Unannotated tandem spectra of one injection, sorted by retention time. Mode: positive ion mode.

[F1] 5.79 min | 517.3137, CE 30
517.3133|100 89.0597|1 309.2787|1 279.2304|1 310.2818|1 95.0854|1 81.0697|1 109.1011|1

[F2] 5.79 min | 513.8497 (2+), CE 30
701.3929|100 309.2789|93 745.4187|54 256.2142|28 1009.6592|25 702.3959|22 274.2244|17 310.2816|17 255.2105|17 746.4218|16 133.0861|12 1010.6629|10 273.2198|9 877.5839|8 121.1013|7 833.5587|6 346.2453|5 226.9433|4 135.1165|4 257.2187|4 328.2370|4 789.5251|4 177.1123|4 569.3099|4 878.5759|3 613.3474|3 921.6074|3 703.4012|3

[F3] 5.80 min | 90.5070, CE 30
44.0495|100

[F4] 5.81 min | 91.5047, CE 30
44.0497|100 56.0739|74 79.0035|74

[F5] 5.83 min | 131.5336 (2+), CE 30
111.0202|100 90.5069|67 99.5122|55 86.0964|39 131.5335|13 88.0042|12 112.0179|11 78.9990|11 91.5047|9 111.5218|8 100.5098|6 91.0089|4 100.0140|4 138.9801|3 115.9641|3 69.9936|3 133.9746|2

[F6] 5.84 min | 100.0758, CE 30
100.0756|100 59.0604|3

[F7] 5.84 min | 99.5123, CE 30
58.0291|100 69.0335|64 83.0856|42 82.0648|33

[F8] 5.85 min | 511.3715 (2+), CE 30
309.2789|100 133.0859|39 177.1121|15 310.2818|14 339.2897|7 121.1012|5 135.1168|4 131.0705|3 109.1016|3 265.2523|3 221.1377|3 111.1169|2 247.2419|2 107.0856|2 186.0768|2

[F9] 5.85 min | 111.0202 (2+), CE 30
90.5069|100 111.0202|63 99.5122|62 78.9990|38 88.0042|28 83.9967|13 115.9640|12 91.5046|9 138.9800|8 133.9746|7 69.9936|6 91.0089|6 131.5336|6 100.5099|5 79.9967|4 100.0142|4 97.9998|3 89.0019|2

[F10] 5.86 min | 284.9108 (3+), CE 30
243.8845|100 284.9108|62 233.9000|47 261.8952|42 215.8893|35 256.9155|35 220.8686|16 139.9879|14 325.3212|12 95.0858|11 116.9720|11 133.0857|8 238.8799|8 239.1480|7 211.2062|6 123.1179|5 281.4712|5 169.4461|4

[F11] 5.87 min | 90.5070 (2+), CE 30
44.0495|100 111.0195|4 46.7810|3 60.2347|3 93.0289|3 67.5765|3 45.8775|3 107.7619|3 51.6665|3 53.2510|3 133.3948|2

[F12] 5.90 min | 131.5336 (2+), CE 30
111.0202|100 90.5069|67 99.5122|52 86.0964|40 131.5334|14 112.0178|12 88.0042|11 78.9989|9 111.5219|8 91.5046|7 100.5098|6 91.0089|4 100.0140|4 138.9800|3 69.9936|3 115.9641|2 133.9745|2

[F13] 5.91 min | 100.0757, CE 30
100.0757|100 59.0604|3

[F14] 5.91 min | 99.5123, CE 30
69.0335|100 58.0290|76 83.0857|46 64.0196|38 82.0647|36 83.0128|33

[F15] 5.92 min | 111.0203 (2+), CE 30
90.5070|100 111.0202|67 99.5122|63 78.9990|44 88.0043|26 83.9967|14 115.9641|11 91.5047|10 138.9801|8 91.0091|6 133.9745|6 131.5337|6 100.5099|6 69.9937|5 100.0138|4 79.9966|4 97.9999|3 139.9873|2 89.0020|2 156.9910|2

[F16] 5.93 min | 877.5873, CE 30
877.5848|100 133.0856|1

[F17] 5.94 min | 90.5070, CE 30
44.0495|100 72.0807|4

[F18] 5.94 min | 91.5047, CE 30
45.0529|100 75.1807|71 55.3959|71 46.3214|64

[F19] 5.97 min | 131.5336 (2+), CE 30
111.0202|100 90.5069|63 99.5122|54 86.0964|42 131.5334|14 112.0178|13 88.0042|12 111.5219|9 78.9990|9 91.5046|8 100.5098|7 91.0089|4 138.9801|3 115.9640|3 100.0141|3 69.9936|3 133.9746|2

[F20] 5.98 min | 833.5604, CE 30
833.5592|100 184.0736|1 282.2786|1 89.0598|1 653.6274|1 133.0859|1 652.6224|1

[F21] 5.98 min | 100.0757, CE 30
100.0757|100 59.0604|3

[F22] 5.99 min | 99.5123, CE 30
69.0335|100 58.0289|71 83.0856|38 61.9196|35 72.0806|34 66.9952|34 58.0654|33

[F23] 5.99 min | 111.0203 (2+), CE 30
90.5070|100 111.0202|70 99.5123|59 78.9990|39 88.0043|24 83.9968|12 115.9642|12 91.5048|9 138.9802|8 131.5336|6 133.9748|6 69.9937|6 91.0090|5 100.5099|5 100.0137|4 79.9966|4 97.9999|3

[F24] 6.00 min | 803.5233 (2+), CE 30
307.2633|100 184.0732|82 177.1124|46 305.2480|38 622.6130|25 308.2664|19 623.6168|15 306.2507|12 311.2939|12 155.0705|11 161.1328|10 283.1745|9 239.1502|9 337.3131|8 175.0969|8 163.1489|8 226.9441|8 331.1747|7 153.1277|7 173.1333|7 327.2021|7 287.1510|6 309.2797|6 339.2910|6 243.2112|6 221.1378|6 226.9200|5 243.1241|5

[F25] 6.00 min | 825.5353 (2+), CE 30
184.0734|100 307.2630|49 309.2784|45 177.1122|30 305.2469|28 310.2821|22 185.0768|14 155.0706|10 306.2502|9 337.3099|7 175.0967|7 308.2676|7 566.5450|6 239.1486|5 199.0968|5 311.2946|5 283.1763|5 195.1226|5 327.2004|4 331.2640|4 163.1488|4 261.2222|4 243.2095|4 173.1330|4 186.0783|4 221.1369|4 153.1270|3 351.2883|3

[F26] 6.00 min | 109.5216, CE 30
77.9988|100 87.0040|55 89.0083|35 42.0339|17 98.0136|13 68.9934|13 82.9966|8 77.0013|6 90.0084|6 86.0065|3 99.0135|3

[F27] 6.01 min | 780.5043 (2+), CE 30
309.2787|100 305.2474|43 177.1118|28 307.2641|23 262.2538|20 184.0734|17 155.0704|11 226.9262|9 497.3096|9 264.2683|7 239.1493|7 159.1176|6 498.3088|6 187.1477|6 175.0966|6 173.1335|6 243.1215|6 243.2136|5 261.2201|5 153.1273|5 311.2916|5 597.4819|5 327.2022|5 161.1326|5 283.1774|4 437.3278|4 619.8018|4 199.0985|4

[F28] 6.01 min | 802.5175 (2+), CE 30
184.0734|100 305.2483|85 802.5106|60 622.6156|58 177.1121|50 311.2963|37 312.2975|34 307.2640|30 173.1323|13 287.1484|12 175.0960|12 161.1332|11 239.1488|10 243.2108|10 303.2315|10 155.0704|9 313.3047|9 195.1230|9 287.2372|8 341.3072|8 282.2783|8 221.1392|8 175.1494|8 159.1159|8 163.1491|8 375.2002|7 249.1832|7 340.3552|7

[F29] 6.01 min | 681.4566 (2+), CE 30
309.2789|100 645.6284|48 381.3853|25 177.1121|23 310.2825|20 311.2936|17 663.6138|14 662.6169|14 552.3347|12 282.2796|10 496.2661|9 262.2526|9 280.2641|8 264.2680|8 664.6229|8 239.1495|7 195.1230|7 551.3288|7 364.3583|7 608.3926|7 283.1750|7 155.0706|7 644.5959|6 495.2654|6 300.2917|6 175.0975|6 327.2035|6 243.1231|6

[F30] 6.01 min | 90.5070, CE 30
44.0495|100 72.0807|3

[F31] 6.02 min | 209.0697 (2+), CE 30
219.9904|100 57.0700|81 261.0171|47 276.0529|45 164.5151|33 317.0799|26 153.0070|20 144.0018|18 196.9743|15 185.0285|12 238.0010|11 132.4942|11 253.0370|10 117.9595|8 141.4990|8 220.9938|8 277.0559|7 165.0166|6 262.0200|6 150.0664|6 58.0733|5 294.0641|5 275.0551|4 167.9868|4 149.0232|4 123.4891|4 158.9858|4 318.0802|4

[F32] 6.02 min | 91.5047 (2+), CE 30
44.0495|100 89.7271|92 113.0182|92 45.0527|84 167.4230|83 70.6507|82 45.3430|79 42.1602|76

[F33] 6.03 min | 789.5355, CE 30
789.5333|100 184.0733|14 185.0771|1 89.0597|1 86.0966|1

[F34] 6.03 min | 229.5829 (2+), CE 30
219.9903|100 57.0699|87 276.0531|76 164.5150|37 144.0015|32 317.0797|23 261.0168|23 153.0069|17 148.0869|13 277.0557|10 185.0287|9 253.0370|9 196.9744|9 132.4938|9 165.0163|8 221.9858|7 220.9932|6 123.4881|5 189.1142|5 141.4992|5 238.0002|5 149.0235|5 153.5087|4 278.0487|4 144.5041|3 318.0817|3 263.9794|3 178.9666|3

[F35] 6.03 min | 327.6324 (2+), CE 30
457.1156|100 235.0264|83 276.0531|70 344.9908|64 89.0597|59 342.0275|58 319.0113|56 383.0457|49 401.0533|48 206.5018|42 261.0169|41 253.0370|40 105.0335|39 149.0235|39 227.0152|36 133.0862|35 219.9902|34 194.9935|34 513.1788|32 301.0000|30 317.0794|26 248.0216|25 215.5066|24 95.0855|23 458.1188|23 368.0058|19 206.9950|18 357.0632|18

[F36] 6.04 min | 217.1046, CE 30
217.1047|100 138.1721|1 57.0813|1 54.0065|1

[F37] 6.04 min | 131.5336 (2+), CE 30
111.0202|100 90.5069|59 99.5122|48 86.0964|48 131.5334|14 112.0178|11 88.0042|10 111.5219|10 78.9989|9 91.5046|7 100.5098|6 91.0089|4 100.0141|3 138.9800|3 115.9640|3 69.9936|2 133.9746|2

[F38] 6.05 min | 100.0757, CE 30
100.0757|100 59.0604|3

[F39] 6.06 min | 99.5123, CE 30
58.0290|100 69.0334|82 83.0852|47

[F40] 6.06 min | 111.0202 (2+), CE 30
90.5070|100 111.0202|72 99.5123|61 78.9990|35 88.0043|25 115.9642|10 83.9969|9 91.5046|9 131.5337|7 138.9801|7 69.9937|7 91.0090|6 133.9747|5 100.5099|5 79.9967|4 100.0139|4 98.0000|3 156.9902|2 139.9876|2

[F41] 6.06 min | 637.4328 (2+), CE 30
309.2792|100 133.0861|80 177.1116|21 310.2844|16 619.4890|13 618.4867|10 155.0708|10 339.2890|9 539.5199|9 581.2452|7 195.1236|7 265.2514|7 311.2943|7 280.2632|7 135.1165|7 538.5192|6 239.1496|6 262.2541|6 175.0968|5 149.1326|5 137.0594|5 243.1236|5 618.6074|5 340.2937|4 415.2495|4 199.0975|4 287.1489|4 337.2695|4

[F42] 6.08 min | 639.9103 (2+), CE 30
622.6137|100 309.2795|99 133.0862|59 300.2902|41 282.2802|39 935.4986|35 1067.6609|28 1111.6982|28 437.2378|28 997.5356|27 979.5359|26 621.6016|25 393.2104|24 481.2609|23 264.2693|23 953.5139|23 759.3989|21 604.6043|21 1023.6339|21 525.2932|18 318.3033|17 1068.6942|16 847.4689|15 305.1601|15 261.1326|14 226.9276|14 803.4401|14 349.1856|14

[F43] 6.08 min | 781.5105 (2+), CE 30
307.2634|100 177.1123|48 309.2795|38 184.0733|29 305.2470|26 262.2528|17 310.2824|16 155.0705|14 308.2658|13 306.2506|13 239.1494|12 175.0968|10 283.1765|9 264.2701|7 195.1220|6 163.1487|6 221.1382|6 311.2918|6 331.1748|6 199.0963|6 337.3097|6 287.1489|5 175.1482|5 226.9385|5 245.2275|4 173.1335|4 307.3090|4 243.1236|4

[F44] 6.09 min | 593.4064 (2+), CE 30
309.2789|100 133.0860|75 577.4440|49 578.4484|44 177.1120|19 264.2686|18 310.2764|12 177.0546|11 155.0705|10 135.1170|9 265.2526|8 197.0805|7 131.0703|7 149.1330|7 195.1224|7 243.1227|6 202.1231|6 137.0598|6 226.9210|6 226.9479|6 195.0659|5 239.1494|5 296.1200|5 327.3374|5 283.1770|5 313.2747|5 310.1354|5 576.4352|5

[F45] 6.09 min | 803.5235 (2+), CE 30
307.2627|100 184.0734|75 803.5332|53 177.1121|49 305.2480|30 622.6121|30 623.6165|19 311.2938|13 312.2975|13 175.0963|12 308.2657|12 239.1493|11 306.2504|11 195.1220|10 155.0702|10 283.1752|9 375.2020|9 313.3003|8 1561.9573|8 287.1488|8 199.0962|8 639.5463|7 419.2251|7 327.1989|7 463.2511|6 245.2240|6 309.2789|6 261.2210|6

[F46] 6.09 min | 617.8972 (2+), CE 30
600.4386|100 599.5056|66 309.2789|62 602.4574|59 133.0865|40 334.2412|36 135.1171|35 339.2901|34 603.4629|33 261.2224|33 891.4731|30 525.4684|29 543.4760|25 308.1308|21 348.2549|20 935.4976|20 1023.6455|20 953.5081|20 909.4896|19 481.2668|19 149.1321|19 1067.6780|19 437.2370|18 979.6208|18 335.2576|17 137.1326|15 243.2118|15 161.1331|14

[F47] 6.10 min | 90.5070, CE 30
44.0495|100 45.0530|3 72.0812|3 61.0937|3

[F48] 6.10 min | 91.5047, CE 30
45.0527|100 44.0495|59 42.0338|41

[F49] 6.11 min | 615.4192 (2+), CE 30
133.0860|100 309.2789|83 177.1123|21 601.4493|14 310.2837|14 600.4494|11 155.0712|10 137.0599|8 204.1014|8 195.1230|8 131.0703|7 175.0960|7 135.1170|7 283.1750|6 239.1490|6 307.2628|6 134.0894|6 199.0966|6 151.0967|5 597.4875|5 265.2524|5 287.1491|5 587.4695|5 149.1327|5 243.1239|5 261.2206|4 523.4492|4 175.1474|4

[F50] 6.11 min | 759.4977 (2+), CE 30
184.0733|100 307.2631|9 185.0769|6 177.1122|3 313.2729|2

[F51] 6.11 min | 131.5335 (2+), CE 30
111.0202|100 90.5069|62 99.5122|50 86.0964|42 131.5335|15 112.0178|11 88.0042|11 111.5219|9 78.9989|9 91.5046|7 100.5098|5 91.0088|4 100.0141|3 138.9801|3 69.9936|3 115.9642|2

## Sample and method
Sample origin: Lacticaseibacillus casei
MS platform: Thermo Orbitrap Exploris 120
Sample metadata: method: positive ion mode, reversed phase; material: bacterial cells; time: 2 hours; genotype: wild type; dose: 1.5 mM; treatment: hydrogen peroxide oxidative stress; medium: MRS
Data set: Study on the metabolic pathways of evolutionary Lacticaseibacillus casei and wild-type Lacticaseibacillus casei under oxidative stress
